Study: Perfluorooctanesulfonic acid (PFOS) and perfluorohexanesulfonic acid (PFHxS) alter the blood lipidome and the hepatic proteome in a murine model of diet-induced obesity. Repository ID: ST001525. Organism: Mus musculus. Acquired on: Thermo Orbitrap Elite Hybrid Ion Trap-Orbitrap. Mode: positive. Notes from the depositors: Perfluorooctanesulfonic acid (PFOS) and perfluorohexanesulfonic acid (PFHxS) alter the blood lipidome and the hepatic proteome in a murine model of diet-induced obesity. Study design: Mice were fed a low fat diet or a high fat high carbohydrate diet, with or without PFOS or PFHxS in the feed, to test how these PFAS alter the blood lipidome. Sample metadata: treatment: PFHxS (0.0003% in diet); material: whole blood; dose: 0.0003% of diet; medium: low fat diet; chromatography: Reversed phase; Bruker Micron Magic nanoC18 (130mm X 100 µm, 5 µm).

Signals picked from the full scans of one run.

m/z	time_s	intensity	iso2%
613.340	1329	7.3e3	-
355.085	1329	5.5e3	13
481.262	1329	6.4e2	-
732.937	1329	6.0e2	-
432.885	1331	1.6e4	-
434.883	1331	6.4e3	-
452.870	1331	5.1e3	-
454.867	1331	4.7e3	-
450.873	1331	2.8e3	-
441.298	1331	2.1e3	-
456.864	1331	1.9e3	-
653.124	1331	1.5e3	-
507.101	1331	9.8e2	-
597.132	1331	7.9e2	-
862.894	1331	6.9e2	-
533.191	1334	1.2e3	-
580.124	1335	8.3e2	-
413.238	1335	7.8e2	-
545.317	1340	6.3e2	-
381.022	1342	7.0e2	-
430.888	1350	1.6e4	-
432.885	1350	1.2e4	-
428.891	1350	8.6e3	-
434.882	1350	4.8e3	-
452.870	1350	2.5e3	-
436.880	1350	1.3e3	-
709.825	1350	8.6e2	-
622.364	1350	8.4e2	-
675.380	1353	1.2e4	8
697.362	1353	9.3e3	8
543.301	1353	3.2e3	-
565.283	1353	2.0e3	-
587.327	1353	1.7e3	-
499.275	1355	1.2e3	-
469.081	1355	6.7e2	-
455.249	1355	6.6e2	-
654.339	1355	6.6e2	-
648.380	1357	3.4e3	-
631.354	1358	2.6e3	-
453.343	1358	1.3e3	-
652.411	1359	1.1e4	7
635.385	1359	6.3e3	-
1110.788	1359	7.1e2	-
657.367	1361	3.0e3	-
503.306	1361	6.7e2	-
547.332	1361	6.5e2	-
459.280	1361	6.5e2	-
464.150	1361	6.3e2	-
443.765	1365	1.3e3	-
784.824	1365	6.4e2	-
446.242	1366	7.5e2	-
435.251	1368	1.9e3	-
413.077	1373	1.9e3	-
653.143	1373	7.5e2	-
763.432	1377	8.0e2	-
565.283	1381	1.6e3	-
379.180	1381	1.4e3	-
382.188	1381	9.6e2	-
379.711	1381	7.3e2	-
736.432	1382	1.8e4	8
719.406	1382	7.4e3	12
741.388	1382	5.3e3	11
647.158	1382	3.3e3	-
360.207	1382	3.0e3	-
587.327	1382	3.0e3	-
543.301	1382	2.5e3	-
368.720	1382	2.3e3	-
625.176	1382	1.7e3	-
371.198	1382	1.6e3	-
499.275	1382	1.2e3	-
453.881	1382	7.4e2	-
474.291	1382	6.8e2	-
632.357	1382	6.8e2	-
609.309	1384	2.2e3	-
436.879	1384	1.4e3	-
457.264	1386	3.7e3	-
452.870	1386	1.9e3	-
432.091	1386	1.1e3	-
597.152	1386	7.0e2	-
781.443	1386	6.6e2	-
430.888	1388	1.1e4	-
432.885	1388	9.2e3	-
428.891	1388	5.5e3	-
434.882	1388	3.7e3	-
692.406	1388	2.3e3	-
465.778	1388	2.0e3	-
468.255	1388	1.3e3	-
479.246	1388	1.1e3	-
676.384	1388	7.4e2	-
481.262	1388	7.3e2	-
360.032	1388	7.3e2	-
476.769	1388	6.7e2	-
696.438	1389	6.6e3	-
679.411	1389	3.7e3	-
701.393	1389	1.8e3	-
371.316	1389	1.3e3	-
569.314	1389	8.7e2	-
419.315	1389	8.4e2	-
573.850	1389	8.2e2	-
760.822	1389	8.1e2	-
503.307	1389	7.0e2	-
547.332	1390	8.0e2	-
525.288	1390	7.6e2	-
673.833	1392	6.3e2	-
600.869	1395	1.4e3	-
454.867	1396	1.4e3	-
597.133	1396	6.1e2	-
566.428	1399	1.2e3	-
703.808	1399	7.0e2	-
358.071	1401	6.2e2	-
1104.771	1402	6.9e2	-
392.288	1403	9.1e2	-
845.800	1403	6.7e2	-
496.304	1405	8.4e2	-
502.293	1405	6.6e2	-
476.198	1405	6.2e2	-
763.432	1406	2.9e3	-
490.269	1406	2.1e3	-
473.215	1406	9.7e2	-
780.459	1408	7.8e3	9
479.278	1408	5.6e3	-
390.733	1408	3.6e3	-
487.791	1408	3.3e3	-
382.220	1408	3.0e3	-
393.211	1408	2.1e3	-
631.353	1408	2.0e3	-
785.414	1408	2.0e3	-
587.327	1408	1.9e3	-
401.193	1408	1.3e3	-
653.335	1408	1.3e3	-
501.260	1408	1.2e3	-
498.782	1408	1.1e3	-
498.251	1408	1.0e3	-
495.197	1408	8.2e2	-
648.380	1408	7.1e2	-
401.724	1408	6.3e2	-
404.202	1411	1.3e3	-
719.406	1411	1.1e3	-
578.321	1411	7.0e2	-
633.142	1412	4.5e3	-
611.161	1412	1.2e3	-
816.214	1412	1.1e3	-
815.214	1412	9.8e2	-
736.432	1414	1.4e3	-
740.464	1416	2.9e3	-
723.437	1416	1.6e3	-
745.419	1416	8.8e2	-
547.332	1416	7.6e2	-
781.443	1416	6.9e2	-
591.359	1416	6.2e2	-
472.114	1420	8.6e2	-
601.356	1422	7.7e2	-
821.820	1422	7.3e2	-
461.876	1423	7.0e2	-
582.103	1423	6.1e2	-
452.870	1425	2.0e3	-
454.867	1425	1.7e3	-
541.269	1425	6.5e2	-
501.291	1426	7.4e3	-
566.811	1428	6.8e2	-
430.888	1429	9.5e3	-
432.885	1429	8.1e3	-
509.804	1429	5.8e3	-
428.891	1429	5.2e3	-
434.882	1429	3.6e3	-
523.273	1429	1.9e3	-
520.264	1429	1.4e3	-
520.795	1429	1.4e3	-
518.317	1429	1.2e3	-
450.873	1429	1.1e3	-
825.469	1429	9.0e2	-
436.879	1429	8.0e2	-
501.792	1431	3.6e3	-
512.282	1433	2.6e3	-
412.746	1433	2.4e3	-
631.353	1433	1.5e3	-
431.092	1433	1.2e3	-
415.224	1433	1.1e3	-
692.406	1433	6.8e2	-
824.485	1434	2.6e3	-
404.233	1434	2.2e3	-
675.380	1434	1.4e3	-
426.215	1434	1.1e3	-
648.380	1434	8.6e2	-
829.440	1434	8.2e2	-
697.362	1434	7.9e2	-
360.032	1434	7.7e2	-
423.206	1434	7.7e2	-
518.819	1434	6.7e2	-
620.371	1434	6.6e2	-
807.459	1436	1.2e3	-
421.260	1436	6.6e2	-
423.737	1437	6.2e2	-
384.236	1440	8.1e2	-
784.490	1442	1.4e3	-
780.459	1442	7.9e2	-
418.033	1442	7.5e2	-
767.464	1442	6.2e2	-
382.220	1446	6.5e2	-
1189.749	1446	6.1e2	-
